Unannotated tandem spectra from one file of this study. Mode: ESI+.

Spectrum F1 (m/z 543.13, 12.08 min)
363.11	245
381.18	1000

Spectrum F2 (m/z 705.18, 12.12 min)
363.16	49
381.22	103
525.14	304
543.19	1000

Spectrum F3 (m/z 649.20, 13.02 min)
307.14	137
324.85	61
342.24	23
342.85	54
360.78	38
478.03	321
613.19	1000

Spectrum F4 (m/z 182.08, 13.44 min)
136.03	254
164.98	1000

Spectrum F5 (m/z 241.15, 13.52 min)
83.86	225
97.99	34
128.08	315
144.07	155
168.07	36
196.05	1000
213.15	49

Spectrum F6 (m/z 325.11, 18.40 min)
144.87	26
162.87	73
213.11	33
244.21	38
268.09	406
269.23	1000
270.97	31
288.93	108
307.06	29

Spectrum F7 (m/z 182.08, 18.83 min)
136.07	241
164.95	1000

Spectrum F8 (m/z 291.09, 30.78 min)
122.93	1000
138.95	943
146.95	60
150.92	234
165.03	389
169.10	22
273.06	223

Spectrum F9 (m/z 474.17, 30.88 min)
327.15	1000
345.13	205
456.14	166

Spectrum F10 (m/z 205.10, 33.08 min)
188.02	1000

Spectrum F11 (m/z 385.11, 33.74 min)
141.01	31
153.02	60
158.99	24
169.06	55
187.02	67
197.07	53
209.12	1000
215.02	203
233.04	55
249.03	29
251.01	320
293.09	96
321.11	53
331.13	42
339.01	31
349.13	215
367.22	169

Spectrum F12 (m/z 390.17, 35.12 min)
115.08	21
132.99	42
161.03	256
179.95	22
193.07	1000
211.00	46
285.65	20
300.48	28
344.34	38
372.17	45
373.11	21

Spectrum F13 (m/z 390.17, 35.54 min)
132.99	43
160.97	188
192.98	1000
211.06	54
372.10	39
373.01	27

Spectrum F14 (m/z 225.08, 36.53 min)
207.04	1000

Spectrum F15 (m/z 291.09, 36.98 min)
122.92	1000
138.99	879
147.00	60
150.99	222
165.02	418
169.02	22
273.02	262

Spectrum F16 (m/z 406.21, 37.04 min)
191.15	38
209.13	62
227.04	1000
388.15	28
388.78	92

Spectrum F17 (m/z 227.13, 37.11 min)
84.94	102
145.07	22
167.08	42
191.05	416
209.06	1000

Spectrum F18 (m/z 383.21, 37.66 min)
311.30	32
329.11	69
337.27	25
347.22	256
365.13	1000

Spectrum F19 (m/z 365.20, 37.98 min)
301.18	21
311.15	25
319.11	77
329.18	95
337.28	102
347.19	1000

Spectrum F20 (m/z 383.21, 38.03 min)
311.18	36
329.17	72
337.25	30
347.17	260
365.11	1000

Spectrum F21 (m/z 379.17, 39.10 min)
289.27	96
315.05	24
332.94	182
343.05	35
360.96	1000

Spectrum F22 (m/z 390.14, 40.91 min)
197.06	178
355.12	196
372.07	83
372.89	1000

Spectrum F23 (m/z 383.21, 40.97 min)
311.24	44
329.05	88
337.26	22
347.09	263
365.11	1000

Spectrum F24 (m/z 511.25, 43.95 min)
239.01	22
267.14	88
285.25	116
313.27	883
331.24	1000
349.22	150
493.27	51

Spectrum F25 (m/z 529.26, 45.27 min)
249.09	23
257.22	25
267.22	179
285.14	184
295.01	35
303.29	45
313.25	467
331.19	684
349.23	1000
367.20	158
493.14	78
511.33	115

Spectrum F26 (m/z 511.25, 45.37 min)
239.21	33
241.15	25
249.19	22
257.19	39
267.18	114
285.16	273
295.23	48
303.13	42
313.16	392
331.21	1000
349.26	652
475.19	28
493.35	340

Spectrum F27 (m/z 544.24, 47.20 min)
319.10	92
329.20	25
347.04	1000
365.02	500
382.15	30

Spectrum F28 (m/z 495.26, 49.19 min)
241.24	40
243.25	23
251.25	31
269.22	118
287.18	89
297.10	43
315.18	202
317.32	20
333.21	80
402.73	25
431.37	62
448.51	65
449.24	1000
459.29	50
477.22	93

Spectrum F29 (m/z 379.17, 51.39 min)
315.00	54
332.33	37
333.07	1000
343.01	107
360.46	138
361.15	305
379.10	22

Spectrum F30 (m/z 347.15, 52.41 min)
209.11	144
226.96	31
240.16	79
286.21	134
312.46	46
313.14	138
330.19	292
330.97	1000

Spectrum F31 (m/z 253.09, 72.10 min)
120.96	27
128.95	35
135.07	23
148.95	38
150.92	481
151.99	35
154.86	21
161.11	29
177.05	54
193.16	35
197.11	52
207.05	27
211.17	23
217.17	101
225.02	85
235.11	208
238.10	57
253.08	1000

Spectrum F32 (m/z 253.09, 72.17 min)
129.00	57
150.95	447
151.92	44
167.12	13
175.21	20
177.02	10
178.92	15
184.93	9
193.33	12
197.05	28
198.22	11
207.13	16
225.14	44
235.05	44
238.12	94
239.06	12
251.10	11
253.09	1000

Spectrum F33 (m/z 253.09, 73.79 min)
121.02	16
128.99	43
150.99	444
152.02	26
162.98	26
165.21	13
167.09	27
169.11	31
179.06	20
183.19	32
185.20	32
197.15	49
198.10	14
217.13	28
225.18	22
235.17	65
238.09	73
253.09	1000

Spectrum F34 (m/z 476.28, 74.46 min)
335.34	1000
458.11	40

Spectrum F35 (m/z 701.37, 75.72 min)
347.15	28
365.24	76
421.21	32
539.36	1000
540.43	208

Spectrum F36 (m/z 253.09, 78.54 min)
123.03	33
129.00	47
135.01	16
141.03	25
147.05	19
150.91	453
151.87	22
162.78	19
169.02	19
179.12	33
197.11	35
211.15	39
217.21	46
225.15	112
235.08	169
238.07	42
239.14	20
253.08	1000

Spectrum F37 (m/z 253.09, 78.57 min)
123.07	22
129.02	52
141.02	31
150.97	486
152.03	19
162.90	42
165.06	21
167.05	28
168.28	23
169.01	27
175.13	22
182.59	25
197.14	39
217.19	69
225.12	100
235.08	279
237.98	108
253.08	1000

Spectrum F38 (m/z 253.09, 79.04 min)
96.94	18
104.89	18
123.05	35
128.97	68
135.12	18
150.95	522
151.96	51
167.06	23
175.06	32
193.03	18
197.14	76
207.13	35
211.04	33
217.17	86
225.24	123
235.20	273
238.05	107
253.08	1000

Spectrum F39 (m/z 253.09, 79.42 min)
118.97	29
127.00	19
128.93	42
135.20	21
141.09	25
147.04	23
150.96	502
167.10	19
175.07	31
190.96	21
194.60	21
195.22	29
197.04	71
217.16	140
225.06	125
235.19	214
238.02	59
253.09	1000

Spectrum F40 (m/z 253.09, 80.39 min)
95.02	30
123.01	27
128.93	59
133.03	27
141.07	33
150.93	577
152.03	27
153.07	31
163.04	38
178.87	44
182.95	31
193.08	47
211.07	46
217.15	108
225.14	78
235.19	337
237.92	107
253.09	1000

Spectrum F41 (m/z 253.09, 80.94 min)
80.89	30
94.87	52
108.99	34
122.99	32
128.95	48
147.00	25
150.93	458
151.98	47
175.07	34
193.08	35
195.12	26
197.21	90
211.13	57
217.10	129
225.14	76
235.15	457
238.06	77
253.08	1000

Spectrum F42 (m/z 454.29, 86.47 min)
282.14	25
313.26	554
393.25	49
436.26	1000

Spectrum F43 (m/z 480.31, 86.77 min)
339.27	1000
462.24	57

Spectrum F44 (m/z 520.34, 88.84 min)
184.02	1000
502.37	573

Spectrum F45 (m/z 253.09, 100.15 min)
95.02	27
106.94	25
109.01	27
128.97	43
151.01	409
152.06	40
167.14	31
169.12	21
171.11	24
179.24	30
185.03	25
197.08	38
211.20	24
217.18	24
225.16	33
235.17	181
238.17	70
253.09	1000

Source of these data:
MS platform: LTQ-FT
